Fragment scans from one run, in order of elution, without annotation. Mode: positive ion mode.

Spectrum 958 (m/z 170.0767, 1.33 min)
{44.052;0.09, 56.051;0.06, 89.042;0.09, 92.050;0.12, 93.060;0.19, 116.052;0.40, 142.058;0.12, 143.063;0.72, 153.050;0.68, 170.079;1.00}

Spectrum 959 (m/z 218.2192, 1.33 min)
{57.071;0.05, 88.077;0.09, 118.066;0.12, 130.068;0.06, 144.082;0.05, 145.079;1.00, 146.064;0.06, 147.059;0.38, 157.080;0.07, 218.218;0.06}

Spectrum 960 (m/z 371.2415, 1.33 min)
{55.057;0.07, 57.073;0.07, 71.089;0.33, 73.046;0.15, 83.054;0.15, 101.064;0.54, 111.046;0.52, 129.057;1.00, 145.077;0.26, 267.009;0.15}

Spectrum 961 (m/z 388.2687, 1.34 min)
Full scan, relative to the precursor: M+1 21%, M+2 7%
{45.034;0.19, 57.071;0.08, 71.088;0.07, 87.042;0.07, 89.062;1.00, 101.064;0.07, 111.047;0.08, 129.057;0.40, 133.089;0.57, 177.117;0.12}

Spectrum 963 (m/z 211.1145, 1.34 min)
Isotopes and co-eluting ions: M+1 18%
{58.069;0.08, 68.050;0.35, 70.067;0.88, 79.057;0.08, 86.062;0.74, 98.063;0.46, 107.092;0.08, 114.060;0.40, 184.093;0.12, 211.113;1.00}

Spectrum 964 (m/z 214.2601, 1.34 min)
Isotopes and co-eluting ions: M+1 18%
{41.038;0.23, 43.055;0.46, 46.065;0.89, 57.071;0.46, 69.069;0.23, 72.083;0.23, 86.065;0.23, 89.063;0.23, 95.052;0.23, 214.261;1.00}

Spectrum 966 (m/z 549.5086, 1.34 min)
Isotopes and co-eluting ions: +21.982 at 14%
{71.088;0.07, 83.091;0.07, 95.088;0.17, 97.102;0.10, 109.107;0.10, 111.118;0.07, 121.108;0.07, 125.137;0.07, 211.213;0.10, 549.506;1.00}

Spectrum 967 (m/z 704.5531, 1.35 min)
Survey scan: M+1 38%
{184.080;1.00, 704.549;0.67}

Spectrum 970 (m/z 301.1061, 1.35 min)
{45.034;0.59, 89.062;0.59, 90.066;0.24, 96.043;0.24, 117.058;0.36, 121.114;0.24, 130.071;0.24, 136.066;1.00, 137.071;0.59, 150.062;0.36}

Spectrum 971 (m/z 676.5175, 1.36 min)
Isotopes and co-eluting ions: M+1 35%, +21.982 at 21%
{184.078;1.00, 210.156;0.04, 535.490;0.12, 676.521;0.39}

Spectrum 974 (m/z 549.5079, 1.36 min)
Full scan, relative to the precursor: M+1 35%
{67.055;0.07, 69.070;0.05, 71.085;0.05, 81.072;0.08, 83.085;0.07, 95.085;0.12, 109.105;0.07, 237.227;0.08, 265.259;0.07, 549.510;1.00}

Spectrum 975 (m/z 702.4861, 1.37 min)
{184.080;1.00, 561.504;0.05}

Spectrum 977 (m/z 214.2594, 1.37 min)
{41.039;0.30, 43.055;0.30, 44.057;0.15, 46.066;1.00, 53.058;0.15, 57.071;0.75, 59.043;0.15, 70.042;0.15, 71.088;0.30, 135.071;0.30}

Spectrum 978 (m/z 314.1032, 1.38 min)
{58.065;0.05, 69.034;0.05, 70.066;0.12, 83.086;0.05, 91.053;0.05, 97.031;0.31, 136.066;1.00, 141.108;0.05, 143.026;0.05, 164.066;0.10}

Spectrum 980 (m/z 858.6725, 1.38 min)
{184.080;1.00, 185.080;0.05, 186.089;0.03, 220.995;0.03, 648.463;0.05, 675.571;0.03, 678.518;0.16, 732.569;0.03, 755.083;0.03, 799.567;0.07}

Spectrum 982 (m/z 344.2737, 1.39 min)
{45.033;0.35, 60.999;0.04, 65.902;0.04, 67.055;0.04, 71.083;0.04, 89.062;1.00, 98.985;0.46, 133.090;0.43, 177.120;0.06, 327.089;0.19}

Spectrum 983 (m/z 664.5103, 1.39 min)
{89.065;0.07, 104.107;0.07, 184.080;1.00, 495.288;0.11, 496.296;0.11, 551.360;0.18, 552.350;0.27, 607.413;0.11, 608.411;0.57, 646.414;0.11}

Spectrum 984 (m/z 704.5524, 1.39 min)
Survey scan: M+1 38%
{184.080;1.00, 704.554;0.68}

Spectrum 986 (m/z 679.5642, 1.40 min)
{86.098;0.02, 184.078;1.00, 185.084;0.18}

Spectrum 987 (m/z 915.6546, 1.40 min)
{184.078;1.00, 185.084;0.24, 210.052;0.24, 231.171;0.24, 320.768;0.24, 349.308;0.24, 360.376;0.24, 383.077;0.24, 443.264;0.24, 679.526;0.60}

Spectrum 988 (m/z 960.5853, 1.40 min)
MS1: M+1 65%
{136.061;0.20, 262.814;0.13, 268.868;0.13, 298.112;1.00, 331.867;0.13, 369.825;0.13, 403.225;0.13, 516.654;0.13, 573.600;0.13, 915.678;0.20}

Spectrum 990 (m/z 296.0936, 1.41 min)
{57.033;0.10, 59.049;0.15, 71.015;0.10, 87.046;0.10, 103.021;0.10, 114.093;0.10, 136.067;0.27, 149.029;0.20, 164.099;1.00, 178.083;0.15}

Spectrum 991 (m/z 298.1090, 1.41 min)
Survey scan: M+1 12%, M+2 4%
{61.012;0.03, 136.066;1.00}

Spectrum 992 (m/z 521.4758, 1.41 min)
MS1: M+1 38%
{61.011;0.04, 75.027;0.02, 81.069;0.02, 97.029;0.02, 136.067;1.00, 298.360;0.03, 521.482;0.08}

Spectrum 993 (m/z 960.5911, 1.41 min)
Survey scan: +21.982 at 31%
{117.078;0.10, 136.059;0.10, 173.796;0.05, 179.165;0.05, 184.080;0.15, 189.905;0.05, 298.110;1.00, 472.365;0.10, 905.652;0.10, 916.652;0.15}

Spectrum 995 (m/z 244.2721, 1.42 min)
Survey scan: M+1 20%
{41.039;0.17, 43.055;0.50, 44.051;0.36, 57.070;1.00, 62.061;0.35, 71.087;0.83, 74.031;0.07, 85.104;0.18, 130.070;0.69, 244.273;0.17}

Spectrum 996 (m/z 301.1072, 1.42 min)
{63.012;0.08, 63.894;0.04, 64.011;0.06, 77.026;0.04, 83.087;0.04, 97.029;0.04, 109.022;0.04, 136.066;1.00, 137.069;0.71, 138.067;0.06}

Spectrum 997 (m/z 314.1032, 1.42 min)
{57.071;0.03, 70.068;0.10, 91.055;0.03, 93.071;0.03, 95.085;0.03, 97.029;0.62, 136.066;1.00, 164.059;0.17, 178.079;0.06, 250.106;0.05}

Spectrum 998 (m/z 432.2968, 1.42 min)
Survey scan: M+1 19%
{45.034;0.18, 87.047;0.04, 89.061;1.00, 99.049;0.04, 102.005;0.04, 131.075;0.04, 133.089;0.80, 135.086;0.04, 177.117;0.21, 184.080;0.07}

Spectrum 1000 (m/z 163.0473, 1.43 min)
{45.035;0.29, 78.035;0.06, 80.050;0.28, 84.085;0.16, 106.066;0.23, 115.061;0.07, 117.059;1.00, 120.083;0.12, 130.068;0.75, 132.084;0.48}

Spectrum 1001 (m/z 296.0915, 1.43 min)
{57.073;0.04, 59.051;0.09, 87.043;0.09, 103.024;0.12, 131.070;0.07, 136.064;0.41, 143.016;0.07, 149.028;0.18, 164.099;1.00, 178.079;0.11}

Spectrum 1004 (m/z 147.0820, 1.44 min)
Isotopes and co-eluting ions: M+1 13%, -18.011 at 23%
{43.020;0.10, 44.052;0.05, 60.046;0.32, 64.926;0.07, 70.030;0.33, 85.033;0.05, 87.054;0.03, 88.043;1.00, 102.061;0.15, 130.034;0.05}

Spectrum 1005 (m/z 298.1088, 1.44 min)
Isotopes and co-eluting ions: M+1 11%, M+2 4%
{61.012;0.03, 136.066;1.00}

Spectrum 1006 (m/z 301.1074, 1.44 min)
{75.028;0.02, 97.030;0.03, 136.067;1.00, 137.066;0.11}

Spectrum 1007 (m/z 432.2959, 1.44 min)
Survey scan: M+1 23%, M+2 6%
{45.035;0.23, 72.965;0.04, 73.069;0.04, 87.044;0.04, 89.061;1.00, 94.097;0.04, 133.090;0.57, 177.113;0.09, 221.141;0.07, 415.274;0.05}

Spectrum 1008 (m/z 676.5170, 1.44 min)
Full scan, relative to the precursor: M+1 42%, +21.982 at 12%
{86.098;0.02, 184.078;1.00, 535.507;0.04, 676.525;0.34}

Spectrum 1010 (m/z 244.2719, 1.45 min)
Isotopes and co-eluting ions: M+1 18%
{43.054;0.37, 44.051;0.32, 57.071;1.00, 62.060;0.37, 71.087;0.34, 85.104;0.34, 121.960;0.07, 130.069;0.36, 135.091;0.07, 244.275;0.15}

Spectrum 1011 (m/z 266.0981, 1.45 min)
{59.054;0.18, 67.062;0.18, 71.015;0.18, 78.986;0.27, 87.046;0.27, 101.062;0.18, 115.079;0.18, 136.061;1.00, 138.956;0.18, 149.122;0.18}

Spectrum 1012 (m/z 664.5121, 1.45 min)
{184.078;1.00, 235.184;0.15, 261.051;0.15, 331.857;0.15, 496.293;0.22, 523.474;0.15, 551.370;0.15, 552.360;0.37, 608.429;0.61, 644.069;0.15}

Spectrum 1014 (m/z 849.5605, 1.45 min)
{86.099;0.05, 125.000;0.05, 136.056;0.05, 184.080;1.00, 185.078;0.07, 262.871;0.05, 678.522;0.49, 708.618;0.07, 794.587;0.07, 831.593;0.07}

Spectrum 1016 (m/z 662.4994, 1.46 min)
{86.099;0.04, 117.091;0.04, 135.123;0.04, 136.066;0.08, 175.142;0.04, 184.074;0.35, 211.205;0.04, 231.761;0.04, 233.186;0.04, 521.483;1.00}

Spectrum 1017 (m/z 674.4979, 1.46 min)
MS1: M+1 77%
{86.100;0.10, 120.876;0.10, 121.110;0.10, 184.082;1.00, 252.715;0.10, 298.110;0.15, 311.273;0.10, 385.300;0.10, 533.477;0.30, 674.502;0.62}

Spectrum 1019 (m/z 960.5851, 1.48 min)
{130.158;0.03, 131.155;0.03, 133.125;0.03, 136.071;0.06, 160.144;0.03, 184.076;0.03, 187.871;0.03, 298.105;1.00, 796.562;0.06, 905.627;0.06}

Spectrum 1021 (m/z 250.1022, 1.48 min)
{67.022;0.03, 101.061;0.04, 119.041;0.05, 136.064;1.00}

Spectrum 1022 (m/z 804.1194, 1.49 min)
{184.080;1.00}

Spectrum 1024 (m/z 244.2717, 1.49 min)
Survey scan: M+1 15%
{41.040;0.22, 43.055;0.58, 44.052;0.39, 57.072;1.00, 62.061;0.70, 71.087;0.63, 74.024;0.05, 85.102;0.25, 130.069;0.34, 244.272;0.20}

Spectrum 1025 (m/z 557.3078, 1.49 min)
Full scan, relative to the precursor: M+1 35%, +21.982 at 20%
{121.103;0.09, 129.055;0.07, 145.106;0.09, 155.014;0.07, 173.028;0.15, 227.186;0.07, 229.058;0.07, 293.235;0.12, 311.257;0.07, 385.289;1.00}

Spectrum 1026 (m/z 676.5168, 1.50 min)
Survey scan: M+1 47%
{184.078;1.00, 535.484;0.04, 676.521;0.32}

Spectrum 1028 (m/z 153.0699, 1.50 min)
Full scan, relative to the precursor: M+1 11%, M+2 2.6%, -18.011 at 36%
{44.014;0.06, 53.040;0.03, 63.025;0.02, 65.040;0.11, 80.050;0.42, 90.034;0.02, 92.054;0.07, 107.063;1.00, 108.048;0.06, 135.058;0.13}

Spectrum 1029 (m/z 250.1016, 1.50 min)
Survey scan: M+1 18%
{101.065;0.02, 107.063;0.07, 119.037;0.02, 136.066;1.00}

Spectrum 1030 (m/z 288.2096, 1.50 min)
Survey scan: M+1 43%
{55.055;0.50, 57.072;0.75, 61.010;0.50, 69.071;0.50, 81.068;0.50, 88.078;0.75, 95.085;0.75, 106.091;1.00, 136.064;1.00, 184.212;1.00}

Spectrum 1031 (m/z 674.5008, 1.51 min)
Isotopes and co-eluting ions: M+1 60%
{182.797;0.07, 184.076;1.00, 184.943;0.07, 216.996;0.07, 219.797;0.07, 220.275;0.07, 359.275;0.14, 533.487;0.21, 547.802;0.14, 674.502;0.35}

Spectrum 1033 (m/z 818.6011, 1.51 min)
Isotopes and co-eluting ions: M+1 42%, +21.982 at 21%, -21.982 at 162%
{86.099;0.03, 184.080;1.00, 677.572;0.14, 678.534;0.35, 759.474;0.03, 816.085;0.02, 818.604;0.69}

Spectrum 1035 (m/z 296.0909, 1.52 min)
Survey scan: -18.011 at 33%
{41.040;0.11, 43.019;0.11, 57.073;0.17, 59.049;0.59, 87.046;0.41, 103.024;0.23, 136.064;1.00, 149.028;0.76, 164.097;0.70, 178.074;0.23}

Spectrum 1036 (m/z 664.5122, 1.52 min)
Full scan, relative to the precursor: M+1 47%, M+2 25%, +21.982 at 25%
{86.099;0.03, 184.076;1.00, 496.281;0.06, 523.478;0.11, 551.354;0.06, 552.344;0.18, 607.411;0.06, 608.419;0.34, 632.453;0.04, 664.513;0.51}

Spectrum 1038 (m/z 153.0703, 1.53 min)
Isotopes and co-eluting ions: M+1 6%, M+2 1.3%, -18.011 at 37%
{44.014;0.04, 53.040;0.02, 65.041;0.10, 80.052;0.36, 90.037;0.04, 92.051;0.06, 107.063;1.00, 108.047;0.03, 135.058;0.14}

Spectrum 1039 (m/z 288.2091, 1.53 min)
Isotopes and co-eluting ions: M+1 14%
{57.072;0.32, 58.998;0.24, 69.074;0.24, 76.023;0.24, 83.088;0.45, 87.028;0.32, 106.088;0.32, 107.064;0.96, 184.214;1.00, 242.206;0.32}

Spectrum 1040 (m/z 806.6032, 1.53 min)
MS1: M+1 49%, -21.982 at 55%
{184.080;0.47, 806.605;1.00}

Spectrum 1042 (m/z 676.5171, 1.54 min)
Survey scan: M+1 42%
{184.080;1.00, 535.491;0.03, 676.519;0.37}

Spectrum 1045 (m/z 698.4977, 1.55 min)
{71.074;0.11, 120.099;0.11, 146.988;0.16, 184.080;1.00, 207.035;0.11, 221.082;0.16, 236.892;0.11, 295.116;0.26, 369.131;0.28, 639.430;0.16}

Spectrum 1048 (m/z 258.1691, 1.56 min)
{58.066;0.02, 70.066;1.00, 95.050;0.02, 105.071;0.02, 115.089;0.02, 117.076;0.02, 130.068;0.02, 144.086;0.41, 154.045;0.02, 168.996;0.03}

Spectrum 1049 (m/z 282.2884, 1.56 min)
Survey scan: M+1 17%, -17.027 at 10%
{55.055;0.62, 69.072;0.62, 70.068;0.47, 79.055;0.47, 123.080;1.00, 124.088;0.47, 136.067;0.78, 152.035;0.47, 223.984;0.62, 264.288;0.62}

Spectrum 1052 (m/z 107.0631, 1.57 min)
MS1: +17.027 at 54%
{51.023;0.37, 53.039;0.17, 54.036;0.07, 55.019;0.13, 63.024;0.07, 64.019;0.07, 77.040;1.00, 78.035;0.07, 79.054;0.07, 80.049;0.24}

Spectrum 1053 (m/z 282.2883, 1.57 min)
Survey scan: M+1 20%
{59.051;0.75, 69.074;0.50, 83.086;1.00, 97.066;0.50, 99.080;0.50, 103.071;0.50, 124.089;0.50, 134.101;0.50, 223.984;0.75, 264.272;0.75}

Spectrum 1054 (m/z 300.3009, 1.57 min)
{63.008;0.06, 97.029;0.03, 119.034;0.02, 136.066;1.00, 137.068;0.09, 138.070;0.04, 252.275;0.05, 282.291;0.05}

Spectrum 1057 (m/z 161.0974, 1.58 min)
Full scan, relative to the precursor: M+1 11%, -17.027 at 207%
{41.039;0.05, 56.050;0.10, 84.046;1.00}

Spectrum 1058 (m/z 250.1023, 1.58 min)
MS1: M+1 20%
{67.019;0.02, 84.047;0.05, 97.030;0.03, 101.061;0.02, 136.063;1.00}

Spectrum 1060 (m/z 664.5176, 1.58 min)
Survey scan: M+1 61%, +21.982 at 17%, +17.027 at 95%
{43.984;0.04, 89.058;0.04, 177.119;0.04, 184.078;1.00, 496.309;0.06, 523.493;0.11, 551.373;0.06, 552.344;0.12, 608.418;0.22, 664.524;0.43}

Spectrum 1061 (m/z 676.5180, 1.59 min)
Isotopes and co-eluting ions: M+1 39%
{184.080;1.00, 676.514;0.36}

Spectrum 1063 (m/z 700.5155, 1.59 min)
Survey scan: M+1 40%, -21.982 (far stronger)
{86.098;0.06, 146.990;0.10, 184.078;0.67, 221.087;0.05, 226.868;0.05, 495.464;0.10, 517.443;0.11, 559.498;0.05, 641.437;0.43, 700.509;1.00}

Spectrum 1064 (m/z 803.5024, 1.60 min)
{86.097;0.08, 184.076;1.00, 185.080;0.10, 620.500;0.17, 641.433;0.08, 662.590;0.08, 700.524;0.10, 744.497;0.44, 773.594;0.08, 785.625;0.17}

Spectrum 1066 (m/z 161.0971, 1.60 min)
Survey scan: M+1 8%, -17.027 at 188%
{41.040;0.05, 56.050;0.12, 84.046;1.00}

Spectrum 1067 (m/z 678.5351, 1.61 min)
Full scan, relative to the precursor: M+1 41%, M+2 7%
{184.080;1.00, 678.533;0.38}

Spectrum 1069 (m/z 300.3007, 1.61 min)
{56.052;0.04, 61.010;0.03, 63.008;0.04, 69.071;0.03, 136.066;1.00, 137.068;0.11, 138.073;0.03, 252.280;0.03, 264.276;0.03, 282.293;0.07}

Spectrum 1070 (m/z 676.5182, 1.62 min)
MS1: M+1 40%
{86.096;0.02, 184.078;1.00, 676.518;0.36}

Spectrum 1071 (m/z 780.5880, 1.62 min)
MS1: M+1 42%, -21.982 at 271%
{184.080;0.60, 780.586;1.00}

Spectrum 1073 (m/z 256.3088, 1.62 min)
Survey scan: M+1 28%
{43.057;0.07, 45.036;0.10, 57.070;0.10, 60.082;0.13, 89.062;0.13, 91.056;0.07, 98.985;0.07, 133.087;0.07, 213.823;0.07, 256.309;1.00}

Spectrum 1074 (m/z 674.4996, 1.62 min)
{136.064;0.06, 155.016;0.06, 169.169;0.06, 170.081;0.06, 171.002;0.06, 184.078;1.00, 256.309;0.18, 370.664;0.12, 533.489;0.18, 657.110;0.12}

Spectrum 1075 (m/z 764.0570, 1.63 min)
{184.078;0.05, 339.299;0.03, 622.521;0.04, 623.528;1.00}

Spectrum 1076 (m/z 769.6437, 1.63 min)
{86.099;0.02, 125.000;0.02, 184.078;1.00, 185.080;0.17, 341.322;0.03, 623.535;0.16, 626.546;0.06, 627.559;0.06, 628.556;0.50, 710.512;0.04}

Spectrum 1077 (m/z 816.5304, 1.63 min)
{132.149;0.09, 184.080;1.00, 185.084;0.18, 186.082;0.09, 220.026;0.09, 254.046;0.09, 628.563;0.22, 675.553;0.28, 757.452;0.18, 769.607;0.56}

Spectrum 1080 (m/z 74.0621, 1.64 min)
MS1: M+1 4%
{42.033;0.46, 43.019;0.73, 44.051;0.34, 45.035;0.27, 46.067;0.21, 56.050;1.00, 57.035;0.88, 58.030;0.14, 59.038;0.31, 74.061;0.27}

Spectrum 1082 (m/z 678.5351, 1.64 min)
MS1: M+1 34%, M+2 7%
{184.080;1.00, 678.533;0.37}

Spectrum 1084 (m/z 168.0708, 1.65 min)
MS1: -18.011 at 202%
{53.040;0.13, 65.040;0.08, 67.057;0.44, 77.040;0.10, 79.057;0.07, 93.061;0.06, 94.068;1.00, 106.069;0.20, 122.064;0.59, 150.061;0.84}

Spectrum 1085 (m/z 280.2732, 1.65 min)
{57.070;0.21, 58.075;0.07, 67.054;0.06, 94.066;0.06, 101.062;0.06, 121.030;0.05, 149.026;1.00, 150.030;0.88, 201.048;0.07, 202.058;0.10}

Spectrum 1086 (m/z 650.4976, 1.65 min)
{81.071;0.05, 110.846;0.05, 113.014;0.05, 149.021;0.05, 150.033;0.05, 184.076;1.00, 207.858;0.05, 318.379;0.05, 376.299;0.05, 559.960;0.05}

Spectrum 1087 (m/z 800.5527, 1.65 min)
{86.099;0.02, 146.979;0.02, 178.109;0.02, 184.080;1.00, 185.078;0.05, 186.087;0.02, 289.044;0.02, 617.482;0.05, 741.459;0.12, 782.594;0.10}

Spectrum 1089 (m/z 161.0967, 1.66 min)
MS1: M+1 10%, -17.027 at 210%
{41.040;0.05, 56.050;0.10, 84.047;1.00}

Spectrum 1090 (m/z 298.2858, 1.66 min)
{61.011;0.03, 136.066;1.00}

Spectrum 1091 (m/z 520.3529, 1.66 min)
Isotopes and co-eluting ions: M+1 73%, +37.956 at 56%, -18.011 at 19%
{45.033;0.02, 89.061;0.02, 119.041;0.02, 133.087;0.07, 136.067;1.00, 177.115;0.05}

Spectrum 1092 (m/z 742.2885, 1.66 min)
{184.078;0.72, 337.286;0.03, 599.528;0.03, 600.544;0.07, 601.539;1.00, 683.429;0.05}

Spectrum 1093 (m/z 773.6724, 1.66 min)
{184.080;1.00, 185.084;0.11}

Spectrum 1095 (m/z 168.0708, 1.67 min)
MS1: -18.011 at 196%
{53.040;0.08, 65.040;0.07, 67.055;0.43, 77.040;0.06, 79.057;0.04, 93.058;0.04, 94.067;1.00, 106.066;0.18, 122.064;0.49, 150.061;0.89}

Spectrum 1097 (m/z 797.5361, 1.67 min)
{86.098;0.02, 184.078;0.77, 185.086;0.06, 186.087;0.02, 656.599;0.02, 738.489;0.04, 746.604;1.00, 779.593;0.04}

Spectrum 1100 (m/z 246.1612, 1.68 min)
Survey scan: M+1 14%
{44.052;0.30, 55.056;0.30, 58.996;0.76, 67.055;1.00, 69.075;0.46, 81.073;0.46, 83.090;0.30, 87.027;0.61, 116.055;0.46, 142.162;0.46}

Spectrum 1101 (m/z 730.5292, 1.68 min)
{184.080;1.00}

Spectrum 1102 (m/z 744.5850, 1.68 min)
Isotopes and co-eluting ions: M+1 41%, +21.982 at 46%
{184.080;1.00, 603.554;0.06, 730.570;0.46, 744.585;0.87}

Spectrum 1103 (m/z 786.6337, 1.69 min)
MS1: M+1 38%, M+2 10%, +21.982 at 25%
{184.080;0.50, 786.633;1.00}

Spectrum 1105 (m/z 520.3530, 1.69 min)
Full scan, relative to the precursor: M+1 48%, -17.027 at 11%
{45.034;0.08, 87.050;0.13, 89.060;1.00, 131.073;0.08, 133.089;0.89, 175.101;0.08, 177.119;0.34, 221.147;0.08, 223.141;0.13, 503.321;0.21}

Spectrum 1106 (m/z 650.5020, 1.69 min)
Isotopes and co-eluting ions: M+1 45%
{86.099;0.03, 142.048;0.03, 184.080;1.00, 330.844;0.03, 477.225;0.03, 650.505;0.28}

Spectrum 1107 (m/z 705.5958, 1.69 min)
{184.080;1.00, 185.082;0.12}

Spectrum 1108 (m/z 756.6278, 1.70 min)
{184.080;1.00, 705.554;0.03}

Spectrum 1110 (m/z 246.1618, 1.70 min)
{55.054;0.36, 58.996;1.00, 67.055;0.36, 69.071;0.70, 81.072;0.91, 83.087;0.36, 86.993;0.57, 101.042;0.29, 142.164;0.74, 200.153;0.49}

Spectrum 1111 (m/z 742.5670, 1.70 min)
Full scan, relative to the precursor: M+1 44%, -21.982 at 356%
{86.098;0.03, 184.078;0.54, 599.532;0.04, 600.523;0.05, 601.543;1.00, 683.429;0.05, 742.573;0.47}

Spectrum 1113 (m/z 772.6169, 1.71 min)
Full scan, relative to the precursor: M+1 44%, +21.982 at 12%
{184.080;0.92, 758.602;0.97, 772.616;1.00}

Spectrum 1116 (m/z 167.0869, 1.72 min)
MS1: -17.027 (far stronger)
{53.038;0.08, 67.055;0.70, 77.040;0.13, 80.053;0.19, 93.064;0.09, 94.067;1.00, 121.080;0.17, 122.062;0.88, 149.078;0.19, 150.057;0.58}

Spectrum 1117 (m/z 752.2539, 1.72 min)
{86.100;0.02, 184.080;1.00, 569.471;0.03, 611.528;0.06, 693.470;0.08}

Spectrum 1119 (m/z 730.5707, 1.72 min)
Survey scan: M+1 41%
{184.082;1.00, 730.574;0.76}

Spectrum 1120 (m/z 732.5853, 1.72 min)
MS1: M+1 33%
{184.080;1.00, 730.570;0.06, 732.585;0.83}

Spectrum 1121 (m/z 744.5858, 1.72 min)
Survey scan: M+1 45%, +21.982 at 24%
{184.080;1.00, 603.561;0.05, 732.585;0.55, 744.585;0.74}

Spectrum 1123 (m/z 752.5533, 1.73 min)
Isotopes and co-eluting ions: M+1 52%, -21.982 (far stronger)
{86.098;0.03, 184.078;0.71, 569.471;0.02, 611.524;0.04, 693.470;0.06, 746.603;0.29, 752.556;1.00}

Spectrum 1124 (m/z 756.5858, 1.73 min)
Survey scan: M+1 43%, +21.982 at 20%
{184.080;0.85, 756.582;1.00}

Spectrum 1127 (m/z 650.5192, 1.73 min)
{86.098;0.03, 184.082;1.00}

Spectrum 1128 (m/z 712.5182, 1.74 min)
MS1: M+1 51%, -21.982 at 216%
{44.051;0.02, 184.080;0.06, 211.213;0.02, 285.255;0.14, 287.247;0.02, 330.297;0.02, 571.492;1.00, 650.491;0.04, 712.514;0.07}

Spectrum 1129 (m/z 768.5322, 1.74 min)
{184.080;1.00, 341.324;0.02, 571.492;0.04, 585.502;0.03, 625.551;0.02, 626.546;0.05, 627.559;0.84, 709.460;0.09}

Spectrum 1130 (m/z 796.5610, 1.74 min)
{162.961;0.04, 184.082;1.00, 186.080;0.04, 361.291;0.07, 436.335;0.04, 627.556;0.16, 655.576;0.09, 737.488;0.23, 768.602;0.28, 778.565;0.11}

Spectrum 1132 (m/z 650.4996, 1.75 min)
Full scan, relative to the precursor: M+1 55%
{86.099;0.03, 184.078;1.00, 509.472;0.02, 650.491;0.27}

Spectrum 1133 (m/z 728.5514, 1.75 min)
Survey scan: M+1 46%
{184.078;1.00, 669.477;0.02, 728.551;0.80}

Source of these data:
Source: Homo sapiens
MS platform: ABI Sciex 6600 TripleTOF
Study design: Untargeted metabolomics of MCF-7 breast cancer cells comparing control cells with YEATS4 knockdown cells. The study tests how this histone crotonylation reader affects fatty acid metabolism. Pooled QC samples were also run.
Sample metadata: material: breast cancer cells; strain: MCF-7; genotype: wild type; chromatography: Reversed phase; ACQUITY UPLC BEH Amide (100 x 2.1mm,1.7um)
Title: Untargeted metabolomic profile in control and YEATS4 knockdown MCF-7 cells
